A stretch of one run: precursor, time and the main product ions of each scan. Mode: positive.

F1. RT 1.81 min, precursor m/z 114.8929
MZ:
52.9393; 60.9159; 69.0698; 72.0806; 74.0962; 79.0540; 96.0807; 98.1318; 105.9930
Relative intensity:
287; 299; 363; 624; 352; 999; 658; 289; 347

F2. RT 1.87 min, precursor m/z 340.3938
MZ:
112.8956; 114.8931; 148.8061; 148.8140; 164.8281; 182.8747; 231.0653; 244.8530; 340.3930
Relative intensity:
74; 46; 83; 55; 39; 35; 38; 37; 999

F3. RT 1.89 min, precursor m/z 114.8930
MZ:
69.0696; 72.0807; 79.0541; 96.0807; 97.0646; 114.8927
Relative intensity:
450; 841; 999; 835; 422; 436

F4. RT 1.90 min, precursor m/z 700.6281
MZ:
84.9644; 89.0056; 112.8955; 115.0210; 143.0159; 161.0263; 355.0237; 413.3071; 426.8056; 679.2504
Relative intensity:
34; 257; 55; 235; 999; 72; 35; 333; 33; 39

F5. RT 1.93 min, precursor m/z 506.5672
MZ:
59.0759; 67.9798; 86.9877; 107.0689; 112.8957; 114.8929; 117.0181; 256.2999; 419.9366; 506.5648
Relative intensity:
21; 20; 24; 21; 117; 24; 23; 31; 23; 999

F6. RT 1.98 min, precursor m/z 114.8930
MZ:
59.0812; 69.0698; 72.0807; 74.0963; 78.0931; 79.0541; 96.0807
Relative intensity:
339; 310; 544; 343; 304; 999; 806

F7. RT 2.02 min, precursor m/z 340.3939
MZ:
96.8804; 112.8957; 114.8929; 128.0296; 135.8408; 148.8097; 148.8173; 148.8251; 318.2008; 340.3929
Relative intensity:
54; 130; 92; 47; 51; 84; 93; 69; 54; 999

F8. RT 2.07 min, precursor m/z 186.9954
MZ:
62.9892; 63.9254; 71.0966; 75.0724; 84.1026; 88.0214; 104.9923; 110.0695; 124.8686
Relative intensity:
167; 135; 131; 144; 137; 172; 999; 158; 137

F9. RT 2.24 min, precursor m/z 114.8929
MZ:
52.9246; 58.8915; 65.9901; 69.0697; 72.0806; 74.0964; 79.0540; 96.0806
Relative intensity:
320; 283; 284; 467; 999; 613; 802; 587

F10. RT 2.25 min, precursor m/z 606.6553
MZ:
52.0352; 80.0215; 93.9120; 112.8951; 179.7892; 267.2666; 272.7151; 284.2362; 323.3292; 606.6505
Relative intensity:
22; 26; 22; 75; 24; 61; 29; 26; 41; 999

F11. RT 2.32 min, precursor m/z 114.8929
MZ:
72.0809; 74.0966; 79.0543; 82.9991; 96.0807
Relative intensity:
417; 380; 999; 319; 453

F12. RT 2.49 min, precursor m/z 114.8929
MZ:
61.9220; 69.0698; 70.0651; 72.0807; 74.0963; 79.0540; 94.0239; 96.0807; 97.0646; 103.8491
Relative intensity:
349; 479; 650; 871; 537; 999; 321; 772; 360; 354

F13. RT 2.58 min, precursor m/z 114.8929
MZ:
69.0699; 70.0651; 72.0806; 74.0961; 79.0541; 96.0808; 108.0545; 114.8929
Relative intensity:
497; 529; 702; 429; 999; 813; 328; 338

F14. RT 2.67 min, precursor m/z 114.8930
MZ:
63.0368; 71.9037; 72.0807; 74.0963; 79.0540; 96.0807; 97.0646
Relative intensity:
351; 306; 746; 455; 999; 829; 393

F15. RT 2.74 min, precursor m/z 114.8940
MZ:
56.9788; 61.9220; 69.0699; 70.0651; 72.0807; 79.0541; 81.8811; 87.1206; 89.9051; 96.0807
Relative intensity:
300; 282; 437; 309; 870; 999; 355; 309; 278; 400

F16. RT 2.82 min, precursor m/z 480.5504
MZ:
77.0627; 112.8957; 114.8928; 192.0146; 229.0941; 375.3285; 386.3541; 446.3944; 480.5491
Relative intensity:
13; 101; 46; 12; 14; 12; 14; 14; 999

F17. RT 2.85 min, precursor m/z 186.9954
MZ:
69.9538; 104.9923; 112.8953
Relative intensity:
164; 999; 278

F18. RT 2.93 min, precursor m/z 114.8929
MZ:
51.9930; 61.9305; 69.0698; 69.8863; 72.0807; 74.0963; 79.0542; 96.0805; 101.1050
Relative intensity:
391; 362; 689; 348; 569; 490; 767; 999; 342

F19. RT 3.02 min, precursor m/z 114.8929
MZ:
51.0626; 69.0698; 72.0806; 74.0963; 76.9051; 79.0540; 96.0807
Relative intensity:
290; 492; 454; 433; 293; 999; 374

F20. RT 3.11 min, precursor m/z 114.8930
MZ:
63.9981; 69.0699; 72.0807; 79.0540; 93.1309; 95.9873; 96.0808; 97.0649; 114.8926
Relative intensity:
285; 529; 761; 999; 255; 291; 678; 444; 326

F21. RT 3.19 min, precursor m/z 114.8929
MZ:
69.0697; 72.0806; 79.0542; 89.9037; 96.0808; 106.1208
Relative intensity:
564; 473; 999; 266; 491; 277

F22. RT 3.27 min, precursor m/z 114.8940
MZ:
72.0806; 74.0963; 79.0542; 96.0808; 114.8926
Relative intensity:
999; 486; 761; 660; 405

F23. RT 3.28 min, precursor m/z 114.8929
MZ:
69.0698; 70.0649; 72.0806; 78.9076; 79.0541; 91.9522; 96.0806
Relative intensity:
384; 381; 788; 395; 999; 391; 858

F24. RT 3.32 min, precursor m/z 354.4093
MZ:
54.0810; 67.9118; 88.0000; 103.0751; 112.8955; 114.8924; 184.0401; 241.7282; 244.7277; 354.4084
Relative intensity:
46; 45; 45; 52; 114; 39; 37; 46; 37; 999

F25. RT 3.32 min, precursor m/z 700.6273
MZ:
73.9781; 89.0026; 89.0054; 112.8956; 114.8926; 115.0209; 143.0159; 284.9708; 413.3074; 543.1326
Relative intensity:
53; 53; 236; 92; 86; 171; 999; 52; 345; 57

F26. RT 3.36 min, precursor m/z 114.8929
MZ:
65.9848; 69.0696; 72.0806; 74.0963; 79.0541; 87.9946; 96.0806; 97.0647; 112.9796
Relative intensity:
275; 343; 999; 660; 924; 253; 558; 306; 265

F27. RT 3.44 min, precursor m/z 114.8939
MZ:
69.0699; 69.9547; 72.0807; 79.0540; 96.0806
Relative intensity:
492; 408; 769; 944; 999

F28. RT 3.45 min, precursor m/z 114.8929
MZ:
66.0176; 69.0699; 72.0807; 79.0541; 91.0571; 96.0806; 97.0646
Relative intensity:
284; 370; 768; 999; 348; 596; 359

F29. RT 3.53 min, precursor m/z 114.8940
MZ:
69.0698; 72.0807; 79.0540; 96.0807
Relative intensity:
652; 768; 999; 500

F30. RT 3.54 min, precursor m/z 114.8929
MZ:
55.9579; 72.0807; 79.0540; 91.0662; 96.0808
Relative intensity:
442; 999; 973; 374; 583

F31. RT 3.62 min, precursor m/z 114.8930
MZ:
70.0651; 72.0806; 79.0540; 96.0806; 112.0328; 114.8932
Relative intensity:
292; 804; 999; 520; 337; 291

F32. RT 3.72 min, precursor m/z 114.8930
MZ:
69.0697; 72.0806; 74.0597; 79.0540; 96.0807
Relative intensity:
588; 999; 370; 923; 820

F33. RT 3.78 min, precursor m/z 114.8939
MZ:
69.0698; 69.9808; 72.0808; 74.0964; 79.0541; 95.8841; 96.0808
Relative intensity:
411; 256; 398; 306; 999; 258; 528

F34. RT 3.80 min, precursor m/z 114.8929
MZ:
56.9965; 56.9981; 59.0070; 72.0807; 75.9144; 79.0540; 96.0806; 97.0648
Relative intensity:
254; 262; 325; 900; 285; 999; 822; 401

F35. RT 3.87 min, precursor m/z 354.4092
MZ:
55.0137; 58.9690; 96.9216; 112.8957; 115.0971; 177.0175; 293.7226; 354.4082
Relative intensity:
54; 51; 107; 90; 55; 54; 56; 999

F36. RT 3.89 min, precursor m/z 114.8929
MZ:
56.0200; 72.0807; 79.0541; 80.0576; 96.0808; 101.1193
Relative intensity:
336; 999; 852; 351; 653; 366

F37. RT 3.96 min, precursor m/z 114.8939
MZ:
69.0697; 72.0806; 79.0540; 96.0807
Relative intensity:
359; 606; 999; 367

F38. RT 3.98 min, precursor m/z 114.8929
MZ:
72.0806; 74.0963; 79.0541; 82.9799; 84.0803; 96.0808
Relative intensity:
999; 438; 954; 334; 406; 833

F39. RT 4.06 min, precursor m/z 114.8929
MZ:
69.0699; 72.0807; 74.0963; 79.0543; 96.0807
Relative intensity:
537; 999; 366; 719; 917

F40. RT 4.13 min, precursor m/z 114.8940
MZ:
58.9360; 69.0698; 71.0745; 72.0806; 74.0965; 79.0541
Relative intensity:
263; 349; 284; 350; 294; 999

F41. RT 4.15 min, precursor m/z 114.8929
MZ:
51.0588; 53.0169; 69.0698; 72.0807; 79.0541; 92.9276; 96.0807; 97.0647
Relative intensity:
275; 279; 468; 467; 999; 341; 796; 406

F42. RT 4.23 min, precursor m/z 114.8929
MZ:
69.0698; 72.0807; 79.0541; 96.0805
Relative intensity:
411; 455; 999; 507

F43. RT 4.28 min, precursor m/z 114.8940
MZ:
69.0699; 72.0806; 79.0541; 95.0488; 96.0807
Relative intensity:
398; 544; 999; 458; 403

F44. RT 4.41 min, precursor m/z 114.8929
MZ:
58.0087; 60.0858; 72.0807; 74.0964; 79.0540; 96.0807; 100.0652
Relative intensity:
275; 307; 498; 344; 999; 512; 307

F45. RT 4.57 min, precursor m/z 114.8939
MZ:
53.0607; 69.0698; 72.0808; 72.0827; 74.0963; 79.0540; 96.0807; 114.8923
Relative intensity:
276; 517; 661; 316; 527; 999; 471; 325

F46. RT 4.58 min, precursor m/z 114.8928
MZ:
69.0699; 72.0807; 79.0540; 95.0489; 96.0806
Relative intensity:
381; 873; 999; 315; 643

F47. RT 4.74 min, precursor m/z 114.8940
MZ:
50.0554; 69.0698; 72.0807; 74.0598; 74.0964; 79.0541; 96.0806; 109.9583; 114.8930
Relative intensity:
308; 547; 407; 314; 467; 999; 872; 284; 432

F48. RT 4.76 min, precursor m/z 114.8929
MZ:
59.0785; 72.0807; 79.0542; 91.1208; 96.0806; 114.8929
Relative intensity:
295; 760; 999; 314; 834; 295

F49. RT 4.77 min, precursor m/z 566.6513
MZ:
66.9633; 83.9743; 112.8955; 114.8927; 130.9168; 196.2249; 462.8190; 476.1444; 513.1058; 566.6500
Relative intensity:
29; 32; 141; 54; 34; 34; 34; 35; 33; 999

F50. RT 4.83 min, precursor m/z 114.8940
MZ:
60.9155; 69.0700; 72.0808; 74.0602; 74.0963; 79.0542; 96.0808; 97.0647
Relative intensity:
405; 514; 549; 453; 572; 999; 893; 612

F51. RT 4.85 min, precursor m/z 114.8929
MZ:
69.0699; 72.0806; 79.0540; 96.0807; 114.8930
Relative intensity:
397; 561; 999; 674; 428

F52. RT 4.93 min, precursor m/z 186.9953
MZ:
53.0180; 91.0104; 104.9923
Relative intensity:
58; 61; 999

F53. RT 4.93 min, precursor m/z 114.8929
MZ:
69.9675; 72.0806; 79.0540; 95.0021; 95.0492; 96.0808; 103.0674
Relative intensity:
292; 786; 999; 284; 328; 557; 295

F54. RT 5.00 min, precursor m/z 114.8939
MZ:
52.9553; 69.0699; 72.0806; 79.0542; 96.0806; 101.0013
Relative intensity:
346; 583; 999; 748; 589; 324

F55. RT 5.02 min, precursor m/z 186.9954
MZ:
68.8819; 74.0824; 104.9923; 111.0994
Relative intensity:
49; 46; 999; 50

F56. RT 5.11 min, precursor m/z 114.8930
MZ:
56.8939; 72.0807; 79.0543; 79.0835; 86.0636; 96.0808; 97.9118; 108.8446; 114.8930
Relative intensity:
350; 641; 999; 363; 354; 763; 431; 375; 413

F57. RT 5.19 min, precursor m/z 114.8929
MZ:
71.0940; 72.0807; 79.0541; 96.0806
Relative intensity:
292; 687; 999; 612

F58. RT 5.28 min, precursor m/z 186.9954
MZ:
50.4779; 64.5787; 66.2379; 66.4729; 104.9922; 118.3879; 122.1699; 167.0159; 173.4719; 173.4814
Relative intensity:
49; 51; 45; 50; 999; 46; 41; 44; 304; 262

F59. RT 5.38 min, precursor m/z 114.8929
MZ:
72.0807; 74.0599; 74.8924; 79.0541; 93.0003; 96.0806
Relative intensity:
883; 291; 309; 802; 254; 999

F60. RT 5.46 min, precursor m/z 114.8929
MZ:
69.0698; 72.0807; 74.0963; 79.0541; 108.9875
Relative intensity:
319; 999; 431; 983; 287

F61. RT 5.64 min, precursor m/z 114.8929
MZ:
69.0697; 72.0806; 74.0964; 79.0541; 96.0808
Relative intensity:
446; 999; 305; 837; 656

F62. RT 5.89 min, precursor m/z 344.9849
MZ:
51.9572; 75.0396; 98.9186; 104.9922; 128.9532; 129.9761; 144.9270; 262.9807
Relative intensity:
27; 30; 39; 999; 65; 29; 117; 522

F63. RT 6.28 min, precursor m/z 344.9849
MZ:
62.0060; 104.9922; 112.8956; 128.9530; 144.9269; 228.9670; 241.0073; 262.9810; 289.2869; 319.2739
Relative intensity:
66; 999; 105; 102; 136; 79; 75; 400; 64; 72

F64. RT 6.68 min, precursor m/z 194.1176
MZ:
65.9208; 80.0359; 107.0490; 135.0439; 194.1170
Relative intensity:
50; 60; 545; 999; 651

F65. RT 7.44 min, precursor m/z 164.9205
MZ:
59.0138; 101.0083; 107.0602; 119.0188; 137.0291; 142.0348; 143.1125; 154.8949; 158.1052; 160.0449
Relative intensity:
48; 289; 55; 999; 197; 465; 53; 51; 54; 95

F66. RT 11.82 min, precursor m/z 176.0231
MZ:
53.5811; 63.4176; 76.5583; 88.2727; 108.2262; 114.4579; 118.0862; 162.4155; 173.4735; 173.4807
Relative intensity:
67; 65; 72; 65; 65; 64; 999; 71; 101; 114

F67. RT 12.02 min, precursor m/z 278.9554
MZ:
73.0480; 83.0368; 149.0232; 167.0860; 196.2347
Relative intensity:
56; 61; 999; 66; 58

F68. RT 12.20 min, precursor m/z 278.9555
MZ:
74.9017; 97.9928; 106.8960; 112.1368; 118.0864; 149.0232; 267.0531
Relative intensity:
79; 71; 62; 62; 62; 999; 70

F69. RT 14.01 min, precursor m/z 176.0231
MZ:
98.9752; 116.9857; 118.0862; 120.9449
Relative intensity:
270; 143; 999; 59

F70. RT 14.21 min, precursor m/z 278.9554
MZ:
62.0056; 71.0387; 111.9323; 117.1539; 123.1125; 146.1228; 149.0232; 184.8145; 219.7856; 225.1836
Relative intensity:
65; 60; 68; 68; 68; 61; 999; 65; 69; 74

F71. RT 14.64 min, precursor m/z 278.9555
MZ:
61.9752; 69.8823; 149.0232; 228.1169
Relative intensity:
55; 60; 999; 76

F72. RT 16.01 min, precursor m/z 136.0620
MZ:
67.0292; 94.0400; 95.8612; 114.1444; 119.0350; 120.9442; 136.0617
Relative intensity:
48; 90; 49; 54; 163; 49; 999

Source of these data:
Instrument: Thermo Fusion
Material: metabolite standards
Method: positive ion mode
Run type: standard
Data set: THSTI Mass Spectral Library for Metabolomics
